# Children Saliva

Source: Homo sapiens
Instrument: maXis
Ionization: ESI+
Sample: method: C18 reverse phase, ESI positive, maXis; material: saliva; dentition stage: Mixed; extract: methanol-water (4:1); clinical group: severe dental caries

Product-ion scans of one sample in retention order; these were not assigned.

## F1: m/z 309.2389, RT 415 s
[mz:159.086 ab:12 / mz:175.933 ab:13 / mz:223.119 ab:12 / mz:227.185 ab:11 / mz:267.160 ab:13 / mz:285.170 ab:16 / mz:290.214 ab:12 / mz:307.182 ab:16 / mz:307.254 ab:17 / mz:309.236 ab:100]

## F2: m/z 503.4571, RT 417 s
[mz:165.165 ab:7 / mz:171.012 ab:5 / mz:220.895 ab:5 / mz:364.410 ab:5 / mz:402.381 ab:6 / mz:430.358 ab:11 / mz:431.371 ab:5 / mz:432.377 ab:6 / mz:501.348 ab:5 / mz:503.456 ab:100]

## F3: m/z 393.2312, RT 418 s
[mz:135.011 ab:100 / mz:193.012 ab:21 / mz:207.033 ab:45 / mz:207.101 ab:16 / mz:209.029 ab:22 / mz:225.038 ab:25 / mz:283.155 ab:26 / mz:346.251 ab:18 / mz:360.205 ab:17 / mz:361.207 ab:15]

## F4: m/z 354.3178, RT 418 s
[mz:117.075 ab:19 / mz:180.004 ab:19 / mz:312.083 ab:20 / mz:313.290 ab:53 / mz:318.284 ab:20 / mz:331.303 ab:72 / mz:335.290 ab:41 / mz:336.317 ab:26 / mz:352.319 ab:100 / mz:354.323 ab:97]

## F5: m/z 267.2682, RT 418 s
[mz:94.035 ab:26 / mz:111.114 ab:30 / mz:113.967 ab:30 / mz:172.182 ab:23 / mz:179.181 ab:23 / mz:182.930 ab:25 / mz:207.217 ab:25 / mz:247.097 ab:30 / mz:249.252 ab:34 / mz:267.265 ab:100]

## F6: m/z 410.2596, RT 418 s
[mz:85.100 ab:30 / mz:135.012 ab:75 / mz:184.071 ab:100 / mz:207.035 ab:59 / mz:252.127 ab:30 / mz:357.016 ab:30 / mz:366.181 ab:27 / mz:368.193 ab:29 / mz:388.766 ab:33 / mz:399.340 ab:49]

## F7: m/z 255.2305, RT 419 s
[mz:155.016 ab:75 / mz:169.995 ab:100 / mz:195.211 ab:66 / mz:201.168 ab:57 / mz:212.962 ab:51 / mz:215.889 ab:55 / mz:219.209 ab:69 / mz:225.189 ab:69 / mz:236.946 ab:66 / mz:237.226 ab:63]

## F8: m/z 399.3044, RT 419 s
[mz:141.129 ab:11 / mz:156.143 ab:12 / mz:167.095 ab:12 / mz:224.160 ab:12 / mz:231.039 ab:13 / mz:231.144 ab:14 / mz:245.960 ab:12 / mz:258.124 ab:13 / mz:379.321 ab:18 / mz:399.309 ab:100]

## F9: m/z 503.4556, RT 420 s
[mz:124.120 ab:13 / mz:173.085 ab:10 / mz:190.120 ab:9 / mz:256.937 ab:8 / mz:263.170 ab:9 / mz:364.325 ab:8 / mz:430.293 ab:7 / mz:430.364 ab:17 / mz:501.326 ab:7 / mz:503.457 ab:100]

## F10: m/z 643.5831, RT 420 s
[mz:122.013 ab:9 / mz:137.013 ab:11 / mz:165.052 ab:10 / mz:362.258 ab:8 / mz:391.308 ab:17 / mz:438.667 ab:7 / mz:459.280 ab:8 / mz:474.189 ab:7 / mz:625.573 ab:11 / mz:643.589 ab:100]

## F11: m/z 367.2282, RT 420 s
[mz:225.017 ab:16 / mz:264.091 ab:18 / mz:309.281 ab:15 / mz:311.161 ab:15 / mz:312.169 ab:16 / mz:355.329 ab:15 / mz:365.199 ab:15 / mz:365.268 ab:14 / mz:365.323 ab:19 / mz:367.230 ab:100]

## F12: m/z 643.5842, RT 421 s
[mz:121.011 ab:21 / mz:137.006 ab:22 / mz:153.999 ab:15 / mz:184.073 ab:14 / mz:265.150 ab:9 / mz:283.155 ab:10 / mz:391.306 ab:11 / mz:392.302 ab:23 / mz:408.300 ab:16 / mz:643.587 ab:100]
